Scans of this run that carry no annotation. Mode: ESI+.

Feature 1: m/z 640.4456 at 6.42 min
81.0276   27, 231.1937   31, 337.1050   34, 526.0154   25, 587.5616   24, 601.4939   25, 637.4765   24, 637.9659   44, 638.4756   29, 640.4446   999

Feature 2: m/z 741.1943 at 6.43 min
239.0941   281, 281.0532   195, 299.0631   999, 300.0623   286, 301.0607   194, 359.0271   250, 415.0346   243, 429.0904   369, 503.1100   520, 504.1044   220

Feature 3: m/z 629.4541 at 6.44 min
81.0254   679, 115.1085   465, 117.0876   426, 173.1522   999, 174.1545   191, 175.1321   293, 185.1328   463, 214.1533   596, 233.1774   314, 243.1745   251

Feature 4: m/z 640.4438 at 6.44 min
147.1162   18, 216.8692   17, 243.1734   28, 321.2513   21, 337.1050   20, 621.4067   20, 633.5782   18, 637.9667   56, 638.4540   25, 640.4432   999

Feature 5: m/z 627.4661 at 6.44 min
81.0269   274, 115.1091   155, 173.1514   123, 185.1329   105, 214.1549   271, 231.1911   125, 233.1760   86, 243.1762   83, 624.0318   999, 625.0347   218

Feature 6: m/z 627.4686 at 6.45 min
81.0267   90, 115.1083   268, 173.1511   376, 174.1559   84, 185.1340   144, 214.1552   258, 233.1768   90, 243.1798   179, 624.0327   999, 625.0344   189

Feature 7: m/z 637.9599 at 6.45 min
115.1070   999, 117.0889   611, 174.1681   320, 272.1971   456, 325.2018   320, 617.4466   582, 621.3878   359, 634.4268   562, 635.4778   699, 637.9556   369

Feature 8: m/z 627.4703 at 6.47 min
81.0265   85, 115.1094   93, 173.1530   188, 185.1398   73, 214.1545   142, 231.1950   93, 243.1754   62, 289.2446   79, 624.0323   999, 625.0381   155

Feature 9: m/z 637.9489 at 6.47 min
167.0429   471, 203.1466   471, 243.1708   485, 295.1888   799, 311.8948   414, 330.7479   999, 336.9803   457, 356.3560   471, 397.3770   471, 635.4082   871

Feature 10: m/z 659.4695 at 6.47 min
117.0909   343, 175.1319   259, 214.1547   204, 411.3590   174, 439.1983   305, 495.2644   575, 551.3303   825, 607.3881   999, 608.3936   212, 659.4684   154

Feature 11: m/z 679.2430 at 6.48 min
337.1046   519, 338.1118   73, 351.2282   47, 365.1373   999, 366.0792   42, 366.1379   210, 409.2611   33, 677.4817   73

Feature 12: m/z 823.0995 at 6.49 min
108.0821   648, 115.0715   588, 117.0893   999, 137.1042   257, 157.1206   461, 166.1258   338, 175.1326   852, 233.1769   528, 262.1928   361, 291.2194   294

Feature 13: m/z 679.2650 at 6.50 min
173.1122   32, 337.1061   420, 338.1153   52, 339.1186   30, 365.1358   999, 366.1386   233, 662.6338   30, 677.4908   40

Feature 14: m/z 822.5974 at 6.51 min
108.0838   387, 117.0880   865, 166.1257   317, 175.1332   999, 195.1479   676, 204.1544   369, 233.1769   944, 291.2166   779, 320.2331   360, 407.2971   469

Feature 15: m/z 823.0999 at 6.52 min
108.0829   297, 115.0735   522, 117.0885   827, 137.1030   332, 175.1323   999, 204.1528   502, 233.1739   906, 262.1985   282, 291.2147   287, 349.2599   304

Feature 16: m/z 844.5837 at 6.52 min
195.1488   48, 273.1861   87, 278.8524   50, 311.7332   47, 337.1091   68, 801.3928   51, 842.2519   90, 842.5976   58, 842.6451   144, 844.5786   999

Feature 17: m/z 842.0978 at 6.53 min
99.0767   402, 117.0873   999, 175.1320   770, 186.1205   409, 233.1799   361, 337.1044   347, 390.2466   347, 483.3641   340, 838.6515   305, 839.6499   340

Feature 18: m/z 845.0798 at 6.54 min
175.1272   66, 215.1518   37, 244.1690   37, 273.1892   45, 841.6215   53, 842.1008   80, 842.5939   64, 843.1035   34, 843.5772   163, 845.0810   999

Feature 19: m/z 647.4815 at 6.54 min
115.1092   38, 175.1338   114, 176.1350   31, 195.1477   52, 233.1723   35, 337.1052   999, 338.1073   128, 609.3992   37, 644.5865   34, 645.4124   37

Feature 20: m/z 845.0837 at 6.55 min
175.1310   125, 186.1220   52, 359.2496   56, 679.4500   43, 841.9048   51, 842.1044   118, 842.2497   52, 842.5903   116, 843.5715   140, 845.0823   999

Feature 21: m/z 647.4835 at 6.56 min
115.1099   105, 117.0878   219, 173.1540   151, 175.1319   160, 231.2058   45, 233.1741   68, 337.1064   999, 338.1102   84, 407.3026   45, 645.4740   31

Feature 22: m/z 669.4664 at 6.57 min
159.1369   46, 175.1289   37, 187.0577   34, 365.1419   40, 424.3733   32, 592.3964   38, 666.5412   51, 666.6399   36, 667.5487   54, 669.4655   999

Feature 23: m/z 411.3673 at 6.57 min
127.0781   76, 149.1311   70, 159.1147   66, 187.1471   93, 223.0500   78, 381.2760   72, 393.3524   60, 409.2727   111, 409.3864   82, 411.3645   999

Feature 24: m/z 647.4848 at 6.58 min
115.1106   209, 117.0878   366, 118.0909   49, 173.1510   277, 175.1323   245, 233.1757   115, 291.2196   55, 337.1056   999, 338.1062   76, 390.9437   44

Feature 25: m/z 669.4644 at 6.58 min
108.0815   52, 231.1824   58, 337.1037   60, 365.1168   39, 658.4734   76, 666.5894   54, 666.9927   71, 667.4816   45, 667.5316   61, 669.4647   999

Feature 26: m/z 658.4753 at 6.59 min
81.0261   310, 115.1087   680, 117.0875   439, 173.1527   772, 174.1584   282, 185.1308   243, 214.1529   999, 231.1960   473, 243.1711   312, 272.7049   234

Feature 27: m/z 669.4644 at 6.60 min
115.1151   29, 173.1489   62, 196.1364   32, 230.1283   25, 273.1965   37, 333.2587   30, 643.5720   27, 667.4908   33, 667.5595   26, 669.4653   999

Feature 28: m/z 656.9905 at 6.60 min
81.0267   406, 115.1101   488, 116.1125   193, 117.0886   282, 173.1528   999, 175.1348   200, 185.1334   259, 214.1521   491, 231.1917   393, 243.1772   586

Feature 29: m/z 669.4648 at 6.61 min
115.1082   32, 176.1425   24, 185.1336   37, 214.1539   57, 666.4344   43, 666.5949   25, 666.9891   95, 667.5391   50, 667.6607   28, 669.4649   999

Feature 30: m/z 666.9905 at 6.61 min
117.0871   735, 175.1363   641, 495.2733   773, 496.2672   867, 551.3307   858, 552.3293   999, 608.3898   990, 663.4530   829, 664.4616   952, 666.9862   594

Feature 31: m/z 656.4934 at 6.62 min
81.0270   430, 115.1081   503, 117.0896   402, 173.1520   736, 185.1336   719, 214.1548   999, 233.1777   300, 243.1720   314, 272.1985   244, 338.1082   244

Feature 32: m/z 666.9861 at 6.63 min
272.1995   473, 383.1371   503, 551.3292   751, 552.3307   421, 607.3868   691, 608.3993   736, 663.4514   639, 663.4962   556, 664.4543   849, 666.9858   999

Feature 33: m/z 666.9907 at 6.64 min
214.1526   231, 439.2090   235, 495.2680   462, 551.3303   410, 607.3899   426, 608.4032   446, 663.4498   999, 664.4505   342, 665.4614   215, 666.9899   207

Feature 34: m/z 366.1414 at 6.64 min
82.9862   63, 117.0893   51, 121.1002   57, 215.1797   61, 235.0938   63, 243.1032   102, 282.8678   51, 322.3345   87, 324.3239   127, 366.1409   999

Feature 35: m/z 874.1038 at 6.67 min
139.0718   148, 166.1035   144, 166.1245   133, 168.0484   156, 502.4126   122, 604.0026   118, 621.4288   133, 622.0333   125, 872.1069   156, 874.0998   999

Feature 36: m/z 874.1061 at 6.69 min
108.0821   48, 117.0863   143, 233.1696   65, 306.1990   61, 469.7794   52, 505.3219   46, 545.0503   49, 831.5596   48, 872.5912   330, 874.0987   999

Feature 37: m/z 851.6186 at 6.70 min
99.0765   500, 101.0940   413, 108.0831   503, 115.0709   380, 117.0886   476, 175.1324   596, 195.1469   347, 233.1756   999, 291.2173   936, 320.2346   341

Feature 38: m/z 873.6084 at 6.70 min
115.0746   87, 137.0966   72, 186.1189   77, 375.0461   66, 418.7847   68, 447.3236   77, 621.4202   93, 820.9158   68, 871.1265   114, 873.6029   999

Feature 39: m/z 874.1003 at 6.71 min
83.0826   46, 157.1027   40, 175.1323   69, 302.2058   58, 563.3751   55, 738.4987   47, 871.1315   110, 871.6342   86, 872.5698   85, 874.1031   999

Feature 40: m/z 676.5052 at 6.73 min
115.1089   38, 117.0889   66, 173.1511   47, 175.1317   92, 195.1488   50, 233.1797   39, 337.1072   384, 338.1134   103, 365.1388   999, 366.1413   110

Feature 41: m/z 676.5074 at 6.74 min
115.1100   125, 117.0871   143, 173.1508   72, 174.1569   45, 175.1301   72, 233.1744   55, 337.1037   518, 338.1084   38, 365.1389   999, 366.1416   93

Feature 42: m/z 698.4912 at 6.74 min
175.1063   66, 186.1213   105, 214.1545   75, 233.1740   56, 501.1387   56, 540.8611   58, 695.3101   59, 696.0023   92, 696.5085   189, 698.4852   999

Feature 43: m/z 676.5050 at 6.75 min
115.1109   91, 117.0873   297, 173.1523   140, 174.1450   65, 175.1304   164, 233.1741   111, 337.1036   353, 338.1103   70, 365.1373   999, 366.1406   118

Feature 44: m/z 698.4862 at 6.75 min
119.0966   87, 175.1294   100, 301.2122   84, 337.1081   69, 379.2384   71, 438.7931   65, 694.6228   62, 695.5721   65, 696.0656   69, 698.4871   999

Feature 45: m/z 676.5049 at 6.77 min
87.0404   60, 115.1078   174, 117.0884   272, 173.1483   92, 175.1312   66, 233.1732   70, 337.1033   293, 349.2599   65, 365.1367   999, 366.1379   195

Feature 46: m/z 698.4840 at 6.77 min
159.1434   42, 193.1528   42, 201.1811   42, 215.1545   43, 429.2813   58, 454.3491   46, 678.0306   44, 696.0043   44, 696.5093   75, 698.4906   999

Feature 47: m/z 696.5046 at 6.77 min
141.0866   492, 175.1306   645, 178.1285   492, 248.1479   492, 267.1745   645, 272.2037   492, 553.0466   492, 693.6003   676, 694.5274   845, 696.5027   999

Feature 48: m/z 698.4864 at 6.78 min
87.0392   32, 173.1541   30, 228.8173   28, 243.1756   41, 244.1644   34, 351.2193   52, 602.5906   30, 696.0081   104, 696.5155   98, 698.4858   999

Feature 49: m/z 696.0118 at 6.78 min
115.1084   999, 157.1246   594, 173.1519   621, 227.2016   513, 331.2401   459, 417.2001   513, 444.3532   472, 693.4746   580, 693.5638   567, 693.6245   567

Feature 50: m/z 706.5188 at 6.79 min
99.0775   77, 117.0771   99, 145.1242   71, 175.1334   84, 365.1368   999, 661.8767   68, 686.0293   71, 703.5008   66, 704.5020   73, 706.5175   130

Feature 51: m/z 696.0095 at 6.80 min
117.0931   477, 221.1420   537, 233.1715   641, 238.1288   626, 272.1895   537, 330.7230   507, 371.2486   775, 693.5611   999, 693.6121   522, 696.0162   522

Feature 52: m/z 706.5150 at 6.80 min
115.1078   104, 117.0865   218, 137.0933   83, 173.1534   89, 227.2030   89, 283.2579   83, 365.1358   999, 366.1338   174, 367.1435   147, 671.3015   85

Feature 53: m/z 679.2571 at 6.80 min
115.1093   213, 117.0869   367, 173.1516   219, 174.1566   95, 175.1317   295, 233.1743   200, 337.1057   594, 338.1095   101, 365.1368   999, 366.1381   237

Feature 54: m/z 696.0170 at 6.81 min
101.0938   495, 115.1096   476, 157.1195   401, 173.1526   579, 206.1403   467, 228.2025   504, 231.1972   448, 247.8334   532, 438.2922   458, 696.0105   999

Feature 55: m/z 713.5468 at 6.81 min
81.0289   87, 82.0344   79, 223.1118   92, 330.2365   84, 367.1454   124, 378.2756   79, 698.4793   121, 710.5286   84, 711.5778   240, 713.5521   999

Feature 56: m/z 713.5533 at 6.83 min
117.0836   100, 123.0752   94, 185.1326   103, 220.1676   97, 309.1147   103, 491.3954   103, 676.9738   149, 687.9880   113, 711.5663   320, 713.5515   999

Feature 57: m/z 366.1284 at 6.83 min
126.1059   500, 139.9815   384, 149.1319   576, 197.1343   461, 218.0875   596, 243.0977   865, 278.9504   404, 324.3235   999, 324.3557   404, 338.3058   404

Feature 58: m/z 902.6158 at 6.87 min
132.0998   75, 291.7219   96, 355.0789   73, 840.0187   73, 865.2231   69, 895.6226   75, 899.6724   83, 900.1593   104, 900.6343   187, 902.6284   999

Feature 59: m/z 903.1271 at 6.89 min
157.1206   62, 159.1358   59, 492.0172   51, 621.4070   71, 884.7148   55, 899.6458   78, 900.6483   67, 901.1483   59, 901.5966   129, 903.1251   999

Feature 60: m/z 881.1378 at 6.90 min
99.0762   424, 101.0927   653, 115.0746   347, 117.0884   999, 137.1030   318, 166.1280   522, 175.1321   826, 233.1709   915, 262.1978   364, 291.2151   505

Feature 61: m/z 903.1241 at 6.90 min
117.0842   173, 177.1091   111, 545.3587   72, 564.3884   82, 679.4537   99, 829.5022   72, 899.1990   76, 900.1249   80, 900.6313   109, 903.1200   999

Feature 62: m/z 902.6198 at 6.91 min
83.0825   50, 117.0915   59, 175.1287   57, 298.8801   50, 447.2610   47, 563.3738   54, 899.6421   89, 900.1389   99, 900.6329   191, 902.6222   999

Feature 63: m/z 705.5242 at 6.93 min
115.0741   113, 115.1092   91, 117.0885   278, 145.1224   103, 173.1503   218, 175.1305   200, 227.2008   126, 349.2554   80, 365.1360   999, 366.1366   130

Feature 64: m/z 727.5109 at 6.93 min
192.0276   88, 227.1292   93, 345.2796   98, 437.3415   100, 664.4489   170, 686.4369   135, 725.0095   265, 725.5172   98, 725.5713   275, 727.5095   999

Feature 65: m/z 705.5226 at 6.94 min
108.0816   90, 115.1101   196, 117.0883   408, 173.1540   267, 175.1346   141, 204.1464   66, 233.1767   192, 283.2733   63, 365.1364   999, 366.1374   123

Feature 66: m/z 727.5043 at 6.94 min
133.0987   63, 175.1351   71, 440.2032   67, 608.3878   100, 664.4533   65, 725.0414   110, 725.0799   65, 725.5395   69, 725.5897   104, 727.5023   999

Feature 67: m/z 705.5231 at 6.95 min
115.1101   235, 117.0867   345, 173.1546   174, 175.1308   131, 231.2006   83, 233.1707   124, 234.1799   99, 291.2379   77, 365.1372   999, 366.1401   172

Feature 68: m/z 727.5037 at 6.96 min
101.0661   99, 309.2786   182, 608.3933   102, 663.4523   99, 664.4719   85, 685.4276   121, 693.2468   85, 725.0324   102, 725.5788   127, 727.5122   999

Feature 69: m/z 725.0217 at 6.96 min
173.1512   339, 283.2599   197, 363.1737   197, 369.2768   160, 551.3297   298, 607.3829   280, 663.4490   999, 664.4490   316, 665.4615   302, 685.4296   302

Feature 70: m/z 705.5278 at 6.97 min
115.1112   458, 117.0882   486, 173.1495   388, 174.1552   161, 175.1322   561, 233.1737   254, 291.2084   133, 292.2245   118, 365.1373   999, 366.1360   268

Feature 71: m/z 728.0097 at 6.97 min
175.1302   88, 214.1548   139, 293.1787   73, 371.2375   97, 496.2730   106, 553.3404   103, 664.4577   123, 686.4369   112, 725.5928   143, 728.0079   999

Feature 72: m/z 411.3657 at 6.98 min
127.1455   40, 149.0971   55, 159.1151   36, 219.2146   40, 258.0039   46, 266.0200   54, 275.2728   106, 380.2842   40, 386.9982   41, 411.3632   999

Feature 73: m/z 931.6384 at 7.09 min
99.0806   188, 175.1333   103, 185.1173   146, 302.7091   108, 505.3506   190, 563.5104   111, 929.1610   190, 929.4046   100, 929.6597   305, 931.6440   999

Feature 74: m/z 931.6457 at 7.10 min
273.1897   97, 325.2221   84, 360.7585   89, 369.2572   89, 505.3663   102, 563.3729   97, 621.4237   81, 929.1630   87, 929.6799   100, 931.6438   999

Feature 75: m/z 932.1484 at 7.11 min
115.0751   60, 207.1192   66, 237.2231   62, 302.2021   77, 575.0877   64, 737.4875   64, 853.6083   69, 929.1540   69, 929.6608   180, 932.1479   999

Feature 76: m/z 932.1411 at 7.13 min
108.0838   73, 235.2052   69, 304.9912   69, 447.2824   85, 679.4566   67, 795.5403   87, 921.1448   92, 929.1688   116, 929.6672   96, 932.1413   999

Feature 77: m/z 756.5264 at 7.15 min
87.0404   112, 173.1553   138, 175.0976   153, 232.1215   112, 343.0931   123, 344.9063   116, 648.3915   123, 751.7096   131, 754.4581   127, 756.5244   999

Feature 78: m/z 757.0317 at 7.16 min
117.0873   276, 214.1514   99, 302.1896   86, 435.7949   99, 437.2833   94, 692.0359   99, 754.2554   104, 754.5010   110, 755.5190   139, 757.0313   999

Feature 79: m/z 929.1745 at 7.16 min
99.0762   266, 117.0874   275, 175.1363   450, 195.1181   258, 251.1445   300, 274.0946   291, 448.3007   308, 737.5055   500, 757.5635   283, 929.1733   999

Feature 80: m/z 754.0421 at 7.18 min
167.1295   549, 175.1341   999, 185.1207   619, 215.1377   492, 282.2490   520, 301.7209   760, 337.1053   492, 641.4471   492, 641.9270   506, 754.0530   718

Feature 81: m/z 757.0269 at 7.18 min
99.0765   70, 117.0887   148, 160.1409   77, 175.1362   70, 409.0796   57, 467.3081   57, 711.5537   58, 754.0551   78, 754.5580   128, 757.0233   999

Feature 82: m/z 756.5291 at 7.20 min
116.0750   67, 173.1507   76, 174.1730   76, 272.6988   67, 337.1123   78, 559.8620   72, 753.6793   67, 754.0504   141, 754.5643   189, 756.5280   999

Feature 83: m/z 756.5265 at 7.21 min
149.0588   61, 185.1371   71, 189.1453   65, 445.2387   89, 447.0492   65, 492.6631   75, 689.9973   63, 754.4321   69, 754.5627   65, 756.5317   999

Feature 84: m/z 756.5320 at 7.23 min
81.0259   79, 167.1358   61, 252.8386   52, 330.2386   57, 342.2741   58, 549.5135   58, 709.5215   57, 753.2756   64, 754.0407   61, 756.5270   999

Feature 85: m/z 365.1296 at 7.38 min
89.0208   484, 149.0289   757, 155.0679   727, 231.1541   666, 253.1548   484, 317.0657   727, 318.1761   999, 352.8336   605, 363.1688   545, 363.2690   757

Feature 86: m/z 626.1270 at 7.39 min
212.9189   33, 245.9346   49, 246.9225   32, 477.9936   35, 478.9889   32, 540.0087   46, 541.0108   71, 622.0287   151, 623.0311   999, 624.0333   211

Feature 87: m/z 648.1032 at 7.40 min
117.0911   41, 175.1349   73, 337.1040   999, 338.1110   234, 339.1151   35, 648.1052   234

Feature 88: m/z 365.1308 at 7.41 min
98.9791   17, 117.9520   20, 189.9586   23, 199.0278   13, 213.0400   13, 218.8678   19, 243.1046   14, 258.0076   13, 290.0241   12, 365.1362   999

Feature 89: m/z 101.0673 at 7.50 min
88.9989   62, 97.9994   79, 101.0693   999

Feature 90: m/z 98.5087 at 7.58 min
77.9941   153, 87.0000   999, 90.9428   155, 91.9433   56, 91.9550   39, 96.0066   545, 97.0041   58

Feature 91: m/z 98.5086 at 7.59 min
74.9305   52, 77.9956   144, 86.0049   74, 87.0002   999, 88.0004   59, 96.0049   466

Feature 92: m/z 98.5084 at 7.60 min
77.9913   53, 78.0049   127, 78.9961   81, 87.0008   999, 87.1060   99, 90.9457   258, 96.0044   496, 96.0219   143

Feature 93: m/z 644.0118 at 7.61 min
81.0304   61, 84.9601   61, 222.1305   69, 418.6916   61, 426.6835   63, 438.7648   73, 482.7817   97, 534.9983   63, 594.6649   79, 644.0135   999

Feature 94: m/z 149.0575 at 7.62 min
90.9041   118, 100.9878   64, 105.0262   165, 105.0404   94, 107.9482   104, 108.8800   87, 113.9608   212, 130.9593   67, 137.0271   77, 149.0585   999

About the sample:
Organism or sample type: Homo sapiens
MS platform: maXis
Material: skin
Clinical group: healthy
Study: DrugMetabolism
Repository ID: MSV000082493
